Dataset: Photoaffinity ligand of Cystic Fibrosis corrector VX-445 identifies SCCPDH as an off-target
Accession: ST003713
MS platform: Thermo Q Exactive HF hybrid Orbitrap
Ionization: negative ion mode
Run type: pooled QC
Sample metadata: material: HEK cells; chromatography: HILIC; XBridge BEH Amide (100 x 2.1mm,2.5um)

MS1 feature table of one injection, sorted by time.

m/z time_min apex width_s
248.054 6.00 1.9e5 5
588.898 6.12 6.9e5 7
656.886 6.12 6.2e5 6
89.024 6.12 3.2e5 2
792.862 6.12 4.5e5 5
826.856 6.12 2.6e5 4
724.874 6.12 5.7e5 6
860.849 6.12 3.2e5 5
928.837 6.12 2.2e5 5
758.868 6.12 2.9e5 5
690.880 6.12 2.9e5 5
113.988 6.13 1.9e5 2
894.843 6.14 2.1e5 5
316.948 6.14 9.5e5 7
384.935 6.14 8.0e5 8
113.988 6.14 2.1e5 1
996.825 6.14 1.8e5 5
452.923 6.15 8.9e5 8
112.985 6.15 9.8e6 5
248.960 6.15 9.1e5 6
520.910 6.15 7.3e5 7
180.972 6.15 6.4e5 5
89.024 6.15 3.0e5 2
124.007 6.22 9.8e5 6
89.024 6.29 3.4e5 13
181.071 6.30 7.5e5 6
112.985 6.32 6.0e5 2
116.928 6.35 2.3e5 8
112.985 6.42 4.9e5 2
89.024 6.42 3.0e5 3
112.985 6.44 5.0e5 4
116.928 6.45 2.3e5 5
100.933 6.48 3.1e5 15
112.985 6.51 5.3e5 9
116.928 6.52 2.8e5 4
89.024 6.53 3.2e5 11
100.933 6.55 2.8e6 2
144.923 6.55 1.1e6 2
116.928 6.55 1.0e6 2
115.920 6.55 1.0e6 2
134.894 6.55 4.7e5 2
99.926 6.55 3.3e5 2
101.933 6.55 3.2e5 2
235.926 6.55 2.2e5 47
112.985 6.65 4.9e5 7
116.928 6.66 2.8e5 1
115.920 6.69 2.3e5 17
89.024 6.73 2.7e5 15
112.985 6.77 4.7e5 5
100.933 6.87 4.3e5 4
116.928 6.87 3.1e5 13
116.928 6.88 3.1e5 2
115.920 6.91 1.9e5 1
115.920 6.94 2.1e5 5
100.933 6.95 4.9e5 14
89.024 6.96 2.6e5 6
198.049 6.97 2.2e5 7
88.040 6.97 1.1e6 2
130.061 6.98 8.8e5 1
89.024 6.98 2.6e5 1
88.040 7.01 2.0e6 4
130.061 7.01 1.3e6 4
89.024 7.01 3.0e5 12
283.114 7.01 2.8e5 5
237.091 7.07 8.4e5 4
116.928 7.07 4.8e5 12
110.985 7.07 3.4e5 2
231.932 7.07 2.7e5 5
78.959 7.08 2.6e5 2
110.985 7.09 3.4e5 5
78.959 7.09 2.7e5 4
116.928 7.20 2.9e5 5
116.928 7.33 3.8e5 6
118.050 7.35 2.7e6 2
74.025 7.35 2.0e5 5
259.091 7.35 6.2e5 5
258.979 7.35 1.9e5 4
203.028 7.35 2.9e5 6
231.932 7.35 2.0e5 12
89.024 7.35 2.6e5 26
290.021 7.35 1.8e5 4
112.985 7.42 3.2e5 6
112.985 7.44 3.6e5 2
112.985 7.46 3.9e5 1
112.985 7.49 3.8e5 4
320.063 7.55 2.4e5 12
112.985 7.59 3.3e5 1
112.985 7.60 3.3e5 1
116.928 7.62 2.1e5 2
112.985 7.65 3.3e5 4
100.933 7.69 2.8e5 11
116.928 7.69 2.7e5 7
89.024 7.78 2.5e5 10
145.061 7.79 1.8e6 5
116.928 7.79 3.4e5 3
102.056 7.80 6.0e5 1
112.985 7.82 2.4e5 2
89.024 7.82 2.3e5 3
100.933 7.82 1.9e5 2
146.045 7.84 7.8e6 5
